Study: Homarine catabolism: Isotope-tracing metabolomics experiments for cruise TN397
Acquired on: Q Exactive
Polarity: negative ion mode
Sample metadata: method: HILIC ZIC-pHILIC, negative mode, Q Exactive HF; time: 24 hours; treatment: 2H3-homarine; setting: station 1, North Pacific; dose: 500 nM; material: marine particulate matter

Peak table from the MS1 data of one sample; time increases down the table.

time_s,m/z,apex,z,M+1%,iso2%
4,211.9117,7.4e4,-,-,-
5,129.0184,8.7e4,-,-,-
6,94.0036,5.9e5,-,-,-
6,138.0300,5.7e5,-,-,-
6,120.0193,5.3e5,-,-,-
6,110.0237,5.3e5,-,-,-
6,84.0080,5.3e5,-,-,-
6,100.0393,5.2e5,-,-,-
6,112.9982,5.0e5,-,-,-
6,146.0351,4.9e5,-,-,-
6,149.0460,4.8e5,-,-,-
6,67.0290,4.6e5,-,-,-
6,127.0503,4.5e5,-,-,-
6,84.0192,4.5e5,-,-,-
6,112.0394,4.3e5,-,-,-
6,87.0189,4.3e5,-,-,-
6,133.0398,4.3e5,-,-,-
6,141.0297,4.2e5,-,-,-
6,126.0299,4.2e5,-,-,-
6,135.0190,4.1e5,-,-,-
6,166.0615,4.1e5,-,-,-
6,128.0344,4.1e5,-,-,-
6,85.0396,4.0e5,-,-,-
6,178.0616,4.0e5,-,-,-
6,98.0349,3.8e5,-,-,-
6,101.0346,3.8e5,-,-,-
6,101.0233,3.7e5,-,-,-
6,88.0029,3.6e5,-,-,-
6,160.0509,3.5e5,-,-,-
6,135.0303,3.4e5,-,-,-
6,129.0296,3.4e5,-,-,-
6,179.0569,3.3e5,-,-,-
6,102.0186,3.2e5,-,-,-
6,137.0460,3.2e5,-,-,-
6,187.0620,3.1e5,-,-,-
6,173.0462,3.1e5,-,-,-
6,153.0298,3.1e5,-,-,-
6,112.0030,3.0e5,-,-,-
6,189.0778,3.0e5,-,-,-
6,151.0505,2.8e5,-,-,-
6,115.0139,2.6e5,-,-,-
6,154.0615,2.5e5,-,-,-
6,126.0187,2.4e5,-,-,-
6,132.0194,2.3e5,-,-,-
6,116.0343,2.2e5,-,-,-
6,108.0556,2.2e5,-,-,-
6,127.0140,2.1e5,-,-,-
6,135.0554,2.1e5,-,-,-
6,115.0026,2.0e5,-,-,-
6,165.0410,2.0e5,-,-,-
6,104.0243,1.9e5,-,-,-
6,205.0729,1.9e5,-,-,-
6,96.0193,1.8e5,-,-,-
6,112.0142,1.8e5,-,-,-
6,79.0290,1.7e5,-,-,-
6,151.0617,1.7e5,-,-,-
6,109.9410,1.6e5,-,-,-
6,123.0302,1.6e5,-,-,-
6,177.0411,1.5e5,-,-,-
6,115.0502,1.5e5,-,-,-
6,124.0395,1.4e5,-,-,-
6,159.0304,1.4e5,-,-,-
6,94.0400,1.3e5,-,-,-
6,129.0548,1.3e5,-,-,-
6,174.0667,1.2e5,-,-,-
6,108.0444,1.1e5,-,-,-
6,176.0574,8.0e4,-,-,-
6,103.0138,7.4e4,-,-,-
6,200.0574,6.7e4,-,-,-
7,161.0461,4.9e5,-,-,-
7,116.0244,4.4e5,-,-,-
7,162.0666,4.2e5,-,-,-
7,89.0134,4.0e5,-,-,-
7,191.0570,3.1e5,-,-,-
7,193.0727,2.2e5,-,-,-
7,202.0731,1.7e5,-,-,-
7,188.0573,1.2e5,-,-,-
7,201.0777,1.2e5,-,-,-
7,168.0772,1.0e5,-,-,-
7,120.0319,7.1e4,-,-,-
7,199.0624,7.1e4,-,-,-
8,61.9981,1.0e5,-,-,-
9,98.9657,4.7e5,-,-,-
9,137.9396,4.2e5,-,-,-
9,124.0870,2.8e5,-,-,-
9,82.9530,5.0e4,-,-,-
10,61.0174,5.7e5,-,-,-
10,63.9914,1.8e5,-,-,-
11,62.9842,1.3e5,-,-,-
11,124.9830,6.8e4,-,-,-
12,73.0158,1.8e5,-,-,-
12,273.0767,6.9e4,-,-,-
12,249.1784,5.7e4,-,-,-
13,122.0350,5.3e5,-,-,-
13,134.0714,2.0e5,-,-,-
13,248.7661,8.4e4,-,-,-
13,92.0260,6.6e4,-,-,-
13,68.0243,6.0e4,-,-,-
13,151.0392,5.5e4,-,-,-
14,213.0887,7.6e4,-,-,-
